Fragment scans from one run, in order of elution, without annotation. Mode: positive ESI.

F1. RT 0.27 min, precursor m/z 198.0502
strong (>30%): 198.050
medium (5-30%): 128.019 138.051 146.028 151.033 169.047 177.040 179.045 186.045 191.040

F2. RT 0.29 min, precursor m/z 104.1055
strong (>30%): 104.106
medium (5-30%): 87.042
weak (<5%): 86.059

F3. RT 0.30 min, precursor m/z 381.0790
strong (>30%): 381.078
medium (5-30%): 116.069 218.136 221.129
weak (<5%): 118.083 144.103 146.044 247.044 264.077 287.054

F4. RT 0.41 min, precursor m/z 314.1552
strong (>30%): 121.063 135.065 314.156
medium (5-30%): 99.041 117.053 149.059 177.039 276.000
weak (<5%): 135.040 145.106

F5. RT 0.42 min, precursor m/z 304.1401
strong (>30%): 304.138
medium (5-30%): 84.043 176.077 188.092 213.036 238.107 258.131 259.060 259.094 302.121

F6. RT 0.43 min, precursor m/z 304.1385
strong (>30%): 304.140
medium (5-30%): 84.043 125.028 132.103 140.067 188.087 258.135 259.098 269.055 286.130

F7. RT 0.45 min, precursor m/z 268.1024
strong (>30%): 136.060 268.100
weak (<5%): 115.039

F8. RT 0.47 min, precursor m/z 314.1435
strong (>30%): 117.050 135.062 149.062
medium (5-30%): 121.064 182.039 193.987 221.093 235.059 263.909 271.101

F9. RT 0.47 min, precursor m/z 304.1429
strong (>30%): 152.048 259.093
medium (5-30%): 116.068 120.091 140.058 177.011 259.018 281.908 285.025 302.088

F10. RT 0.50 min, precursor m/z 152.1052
strong (>30%): 121.063 152.105

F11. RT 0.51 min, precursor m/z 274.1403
strong (>30%): 77.090 174.019 216.967 229.023 229.084 234.947 256.088 256.995 261.035
medium (5-30%): 160.978

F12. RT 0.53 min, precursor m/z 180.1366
strong (>30%): 121.063 180.137
medium (5-30%): 105.046 121.005 122.008 123.120 145.054 157.970 159.010 178.033

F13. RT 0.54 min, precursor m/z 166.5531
strong (>30%): 84.957 143.996 164.052
medium (5-30%): 85.029 125.983 143.046 143.074 145.042 150.087 162.008

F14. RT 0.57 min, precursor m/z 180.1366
strong (>30%): 121.062 180.137
medium (5-30%): 84.958
weak (<5%): 152.073 156.999 165.069 166.947 170.006 171.037 178.026

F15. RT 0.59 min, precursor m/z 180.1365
strong (>30%): 121.063 180.136
medium (5-30%): 131.972
weak (<5%): 81.033 94.072 139.963 141.010 157.082 158.976 167.112

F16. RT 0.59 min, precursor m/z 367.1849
strong (>30%): 367.181
medium (5-30%): 160.071 322.126
weak (<5%): 145.044 146.064 206.034 219.045 253.010 321.034 365.143

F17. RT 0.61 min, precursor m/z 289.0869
strong (>30%): 200.082 289.086
medium (5-30%): 141.013 142.087 151.003 197.029 201.084 246.137 274.101 287.105

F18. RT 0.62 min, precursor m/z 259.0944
strong (>30%): 259.094
medium (5-30%): 98.973 189.053 202.056 205.053 217.051 229.046 252.953
weak (<5%): 189.027 230.049

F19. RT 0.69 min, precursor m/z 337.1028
strong (>30%): 335.129 337.098
medium (5-30%): 98.058 122.024 140.072 231.943 232.001 293.017 293.101 335.093

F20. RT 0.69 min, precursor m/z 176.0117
strong (>30%): 116.973 119.009 122.096 124.998 130.027 145.027 148.017 156.959 159.018 172.124

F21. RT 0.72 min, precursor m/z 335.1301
strong (>30%): 335.129
medium (5-30%): 85.027 172.094 333.125
weak (<5%): 172.054 203.048 206.004 227.072 252.867 268.066

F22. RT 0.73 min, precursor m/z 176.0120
strong (>30%): 80.997 87.031 104.030 113.061 124.998 130.005 150.018 160.071 163.083 176.013

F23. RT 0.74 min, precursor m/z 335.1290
strong (>30%): 335.128
medium (5-30%): 95.023 129.056 136.070 149.060 203.051 232.063 267.951 269.897 333.120

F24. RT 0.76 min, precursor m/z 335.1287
strong (>30%): 335.132
medium (5-30%): 149.056 333.117
weak (<5%): 121.028 176.051 177.049 212.959 229.099 263.984 312.940

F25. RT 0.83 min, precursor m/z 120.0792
strong (>30%): 120.080
medium (5-30%): 78.994 96.993 114.999

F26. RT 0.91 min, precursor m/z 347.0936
strong (>30%): 347.096
medium (5-30%): 86.098 129.070 201.118 213.057 258.980 274.063 284.146 305.932 336.069

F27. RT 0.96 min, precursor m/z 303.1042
strong (>30%): 259.097 301.128 303.105
medium (5-30%): 129.038 201.981 227.072 229.047 258.975 273.007 301.043

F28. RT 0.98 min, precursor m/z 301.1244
strong (>30%): 301.122
medium (5-30%): 119.073 120.071 160.024 180.021 252.935 259.098 262.902 281.040 293.070

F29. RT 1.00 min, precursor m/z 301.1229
strong (>30%): 301.124
medium (5-30%): 81.068 147.024 174.993 194.053 205.112 217.002 250.051 276.946 299.055

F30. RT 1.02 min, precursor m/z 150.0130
strong (>30%): 150.013
medium (5-30%): 84.958 110.009 127.010 128.019 132.001
weak (<5%): 99.011 122.016 140.027 142.030

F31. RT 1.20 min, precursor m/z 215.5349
strong (>30%): 105.032
medium (5-30%): 77.035 86.957 123.041 172.036 195.009 197.037 198.113 199.051 202.992

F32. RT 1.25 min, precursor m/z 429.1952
strong (>30%): 145.028 177.053 427.205
medium (5-30%): 101.058 117.033 145.048 150.087 245.100 246.106 375.165

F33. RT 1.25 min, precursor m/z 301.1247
strong (>30%): 301.126
medium (5-30%): 85.028 121.064 145.046 151.075 163.058 163.075 169.044 175.036
weak (<5%): 235.063

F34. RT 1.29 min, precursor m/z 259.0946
strong (>30%): 259.094
medium (5-30%): 129.101 189.056 201.058 202.025 205.048 213.052 214.056 229.047 234.952

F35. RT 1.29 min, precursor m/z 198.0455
strong (>30%): 174.973 186.033 198.048
medium (5-30%): 142.089 146.036 151.042 176.979 187.039 188.053 192.984

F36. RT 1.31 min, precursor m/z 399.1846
strong (>30%): 85.028 101.059 119.069 137.081 220.117 245.102 263.112 363.158
medium (5-30%): 147.043 381.170

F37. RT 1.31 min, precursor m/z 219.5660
strong (>30%): 90.054 160.016 167.070 169.014 177.007 178.023 186.033 191.017 191.055 192.967

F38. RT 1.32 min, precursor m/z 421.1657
strong (>30%): 421.167
medium (5-30%): 127.037 137.058 209.151 351.091 363.124 419.162
weak (<5%): 161.047 405.098 419.123

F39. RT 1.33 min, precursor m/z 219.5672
strong (>30%): 105.032
medium (5-30%): 77.037 106.032 113.047 132.979 158.998 162.015 199.045 206.981 218.033

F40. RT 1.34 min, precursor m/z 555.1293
strong (>30%): 188.070 555.132
medium (5-30%): 146.059 205.096 393.080 552.129
weak (<5%): 189.074 206.100 361.070 552.192

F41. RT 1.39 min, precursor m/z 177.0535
strong (>30%): 177.053
medium (5-30%): 117.030 118.036 134.036 141.095 145.026 146.053 149.061 158.060
weak (<5%): 89.040

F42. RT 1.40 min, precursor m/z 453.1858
strong (>30%): 453.180
medium (5-30%): 85.028 160.073 177.053 202.085 272.078 320.130 375.084 399.177 451.174

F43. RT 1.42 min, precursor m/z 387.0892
strong (>30%): 177.052 387.086
medium (5-30%): 105.033 142.084 177.009 209.079 209.148 215.055 385.098 385.129

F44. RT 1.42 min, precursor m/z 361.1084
strong (>30%): 85.028 317.124 361.109
medium (5-30%): 105.033 159.035 163.075 197.090 203.077 229.769 359.179

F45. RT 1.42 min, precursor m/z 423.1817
strong (>30%): 423.184
medium (5-30%): 83.049 105.032 177.054 191.137 218.082 249.049 261.141 385.143 421.170

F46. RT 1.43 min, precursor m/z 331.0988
strong (>30%): 331.098
medium (5-30%): 105.032 177.053 191.072 287.108 311.113
weak (<5%): 251.089 279.052 297.056 312.115

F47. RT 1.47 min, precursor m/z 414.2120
strong (>30%): 414.210
medium (5-30%): 121.064 127.034 152.106 153.055 174.075 177.052 396.200 412.090 412.148

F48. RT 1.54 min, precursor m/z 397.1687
strong (>30%): 101.059 119.068 145.050 177.051 227.087 245.101 263.113
medium (5-30%): 83.048 145.028 246.106

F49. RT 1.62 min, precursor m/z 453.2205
strong (>30%): 160.075 206.044 290.140 453.221
medium (5-30%): 145.047 178.047 207.047 218.077 272.129 291.151

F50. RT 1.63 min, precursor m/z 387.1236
strong (>30%): 177.053 387.126
medium (5-30%): 145.028 343.137 385.153
weak (<5%): 139.075 203.051 301.086 301.120 369.121

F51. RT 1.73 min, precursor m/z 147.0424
strong (>30%): 147.044
medium (5-30%): 91.055 119.047 130.002 130.086 142.023

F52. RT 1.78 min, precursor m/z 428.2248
strong (>30%): 150.076 177.052 188.089 222.112 295.115
medium (5-30%): 85.029 142.085 207.030 384.172 428.224

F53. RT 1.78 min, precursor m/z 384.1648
strong (>30%): 177.053 222.110 245.100 263.111
medium (5-30%): 83.048 101.058 145.024 145.049 223.114 227.089

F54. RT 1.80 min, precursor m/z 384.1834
strong (>30%): 127.037 177.054 245.099 263.112
medium (5-30%): 97.026 119.072 145.028 145.051 178.057 222.110

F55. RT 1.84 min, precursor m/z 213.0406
strong (>30%): 121.064 213.042
medium (5-30%): 98.966 122.069 125.984 142.986 149.019 158.995 177.008 195.084

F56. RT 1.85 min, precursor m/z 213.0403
strong (>30%): 121.064 125.984 143.995 213.038
medium (5-30%): 149.011 168.032 177.008 181.043 191.018 194.794

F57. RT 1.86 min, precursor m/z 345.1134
strong (>30%): 345.114
medium (5-30%): 119.095 163.110 169.048 174.039 175.039 181.124 295.058 311.042 343.171

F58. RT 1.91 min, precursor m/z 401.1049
strong (>30%): 145.027 177.054 189.125 401.103
medium (5-30%): 85.026 174.076 178.055 207.134 271.042 399.227

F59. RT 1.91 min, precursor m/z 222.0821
strong (>30%): 85.028 149.059 167.070 187.110 205.120 222.079
medium (5-30%): 97.064 109.105 159.114 163.107

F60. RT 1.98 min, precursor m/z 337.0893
strong (>30%): 337.088
medium (5-30%): 147.042 185.047 266.039 275.043
weak (<5%): 242.191 269.043 310.064 319.147 324.099

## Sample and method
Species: Citrus sinensis
Mass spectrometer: maXis 4G
Preparation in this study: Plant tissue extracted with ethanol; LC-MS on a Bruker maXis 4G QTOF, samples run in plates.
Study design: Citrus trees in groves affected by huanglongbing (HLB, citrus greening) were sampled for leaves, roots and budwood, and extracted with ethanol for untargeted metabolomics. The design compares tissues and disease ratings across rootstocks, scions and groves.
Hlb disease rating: 3.5
Genotype: rootstock: Cleopatra Mandarin
Strain: Temple
Material: Leaf
Dataset: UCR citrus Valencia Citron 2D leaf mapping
